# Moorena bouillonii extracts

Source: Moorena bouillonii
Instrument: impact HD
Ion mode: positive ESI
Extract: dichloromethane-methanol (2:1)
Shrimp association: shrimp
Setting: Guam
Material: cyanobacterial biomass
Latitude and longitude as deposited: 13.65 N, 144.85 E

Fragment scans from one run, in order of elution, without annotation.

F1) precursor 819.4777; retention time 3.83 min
LARGE (30-100%): 111.0164, 143.0466
MEDIUM (5-30%): 99.0146, 115.0484, 175.0764, 193.1034, 207.1207, 225.1324, 229.1274, 243.1447

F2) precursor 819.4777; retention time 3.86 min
LARGE (30-100%): 111.0165, 143.0468
MEDIUM (5-30%): 99.0147, 115.0478, 175.0767, 193.1038, 211.1164, 225.1324, 229.1280, 243.1445

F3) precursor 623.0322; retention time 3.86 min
LARGE (30-100%): 210.1316
MEDIUM (5-30%): 211.1348, 477.9855, 540.0039, 558.0151, 623.0319
SMALL (0-5%): 393.9650, 413.9701, 455.9833, 475.9893

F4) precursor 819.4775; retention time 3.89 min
LARGE (30-100%): 111.0163, 115.0483, 143.0465
MEDIUM (5-30%): 99.0145, 175.0760, 193.1032, 211.1161, 225.1324, 229.1275, 243.1443

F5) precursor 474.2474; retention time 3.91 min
LARGE (30-100%): 402.2915, 438.2696, 440.2671
MEDIUM (5-30%): 403.2948, 439.2728
SMALL (0-5%): 362.2972, 370.2427, 400.2887, 404.2980, 441.2692

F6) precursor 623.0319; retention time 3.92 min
LARGE (30-100%): 210.1315, 540.0037, 623.0316
MEDIUM (5-30%): 211.1349, 393.9632, 413.9712, 455.9836, 475.9899, 477.9856, 558.0140

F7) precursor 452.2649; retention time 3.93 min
LARGE (30-100%): 384.2594, 398.2758
MEDIUM (5-30%): 120.0755, 348.2815, 385.2628, 386.2572, 399.2790, 400.2734, 416.2870, 420.2372

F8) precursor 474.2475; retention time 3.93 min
LARGE (30-100%): 402.2917, 438.2695, 440.2673
MEDIUM (5-30%): 403.2945, 439.2731
SMALL (0-5%): 362.2973, 370.2426, 373.2445, 404.2981, 441.2708

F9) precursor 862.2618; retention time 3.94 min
LARGE (30-100%): 140.0826, 171.9857, 198.0398, 351.0379, 575.0820, 577.0801, 578.1981, 802.2395, 862.2613
MEDIUM (5-30%): 804.2371

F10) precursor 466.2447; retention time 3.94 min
LARGE (30-100%): 334.2650, 370.2432, 398.2392
MEDIUM (5-30%): 162.0908, 362.2609, 371.2467, 372.2411, 400.2372, 406.2207, 408.2182

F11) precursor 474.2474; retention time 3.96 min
LARGE (30-100%): 402.2914, 438.2695, 440.2674
MEDIUM (5-30%): 403.2948, 439.2732
SMALL (0-5%): 362.2969, 373.2437, 401.2406, 404.2968, 441.2707

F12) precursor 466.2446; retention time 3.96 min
LARGE (30-100%): 370.2432, 398.2393
MEDIUM (5-30%): 162.0907, 334.2653, 371.2468, 372.2411, 399.2429, 400.2371, 406.2212, 408.2188

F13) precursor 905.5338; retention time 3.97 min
LARGE (30-100%): 384.2599, 416.2870, 420.2376, 422.2353, 434.2538, 452.2647, 454.2624
MEDIUM (5-30%): 421.2415, 436.2514, 453.2684

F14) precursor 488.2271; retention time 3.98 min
LARGE (30-100%): 370.2433
MEDIUM (5-30%): 334.2650, 371.2467, 372.2411, 452.2492, 454.2472
SMALL (0-5%): 335.2686, 373.2441, 416.2714, 453.2521

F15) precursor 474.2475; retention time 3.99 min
LARGE (30-100%): 402.2913, 438.2692, 440.2674
MEDIUM (5-30%): 373.2442, 401.2408, 403.2954, 439.2728
SMALL (0-5%): 374.2466, 411.2196, 441.2704

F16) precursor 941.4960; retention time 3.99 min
LARGE (30-100%): 452.2497, 454.2477, 488.2269
MEDIUM (5-30%): 370.2435, 372.2411, 438.2700, 440.2682, 453.2532, 489.2304, 490.2248

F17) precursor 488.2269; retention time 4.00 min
LARGE (30-100%): 370.2432
MEDIUM (5-30%): 334.2646, 371.2464, 372.2409, 452.2492
SMALL (0-5%): 335.2679, 373.2439, 416.2714, 453.2526, 454.2469

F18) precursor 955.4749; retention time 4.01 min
LARGE (30-100%): 452.2497, 454.2475, 488.2271
MEDIUM (5-30%): 370.2436, 371.2469, 372.2415, 453.2533, 455.2505, 489.2302, 490.2244

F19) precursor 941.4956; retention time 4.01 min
LARGE (30-100%): 452.2497, 454.2475, 488.2272
MEDIUM (5-30%): 370.2435, 372.2414, 438.2699, 440.2679, 453.2531, 489.2305, 490.2248

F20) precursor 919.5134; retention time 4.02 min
LARGE (30-100%): 406.2217, 416.2871, 420.2378, 422.2352, 452.2648, 454.2624
MEDIUM (5-30%): 384.2599, 408.2191, 434.2531, 453.2682

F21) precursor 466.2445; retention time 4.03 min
LARGE (30-100%): 370.2433, 398.2394
MEDIUM (5-30%): 162.0909, 334.2653, 371.2465, 372.2410, 399.2427, 400.2372, 406.2212, 408.2187

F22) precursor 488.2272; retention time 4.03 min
LARGE (30-100%): 370.2432
MEDIUM (5-30%): 334.2648, 371.2465, 372.2410, 452.2490
SMALL (0-5%): 335.2685, 373.2436, 406.2210, 453.2525, 454.2469

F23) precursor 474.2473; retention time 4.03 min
LARGE (30-100%): 402.2917, 438.2697, 440.2675
MEDIUM (5-30%): 373.2441, 403.2950, 439.2734
SMALL (0-5%): 374.2466, 401.2399, 414.2721, 441.2697

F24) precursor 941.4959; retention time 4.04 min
LARGE (30-100%): 452.2495, 454.2476, 488.2271
MEDIUM (5-30%): 370.2432, 372.2413, 438.2697, 440.2679, 453.2531, 489.2303, 490.2244

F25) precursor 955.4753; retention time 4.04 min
LARGE (30-100%): 452.2496, 454.2475, 488.2270
MEDIUM (5-30%): 370.2436, 371.2472, 372.2415, 453.2531, 455.2506, 489.2301, 490.2245

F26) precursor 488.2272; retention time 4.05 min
LARGE (30-100%): 370.2432
MEDIUM (5-30%): 334.2649, 371.2466, 372.2410, 452.2492
SMALL (0-5%): 335.2682, 373.2442, 406.2209, 453.2528, 454.2470

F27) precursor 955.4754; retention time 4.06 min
LARGE (30-100%): 452.2498, 454.2477, 488.2269
MEDIUM (5-30%): 370.2437, 371.2471, 372.2415, 453.2532, 455.2508, 489.2304, 490.2245

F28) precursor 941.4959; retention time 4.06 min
LARGE (30-100%): 452.2496
MEDIUM (5-30%): 370.2429, 372.2412, 438.2699, 440.2677, 453.2525, 454.2481, 488.2270, 489.2304, 490.2242

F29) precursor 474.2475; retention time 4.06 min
LARGE (30-100%): 373.2441, 401.2392, 402.2913, 438.2694, 440.2660
MEDIUM (5-30%): 374.2469, 378.2930, 411.2191, 414.2705, 439.2721

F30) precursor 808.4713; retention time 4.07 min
LARGE (30-100%): 128.0812, 156.0795, 213.1423, 808.4700
MEDIUM (5-30%): 389.1462, 452.2498, 481.2504, 495.2649, 566.3030, 580.3197
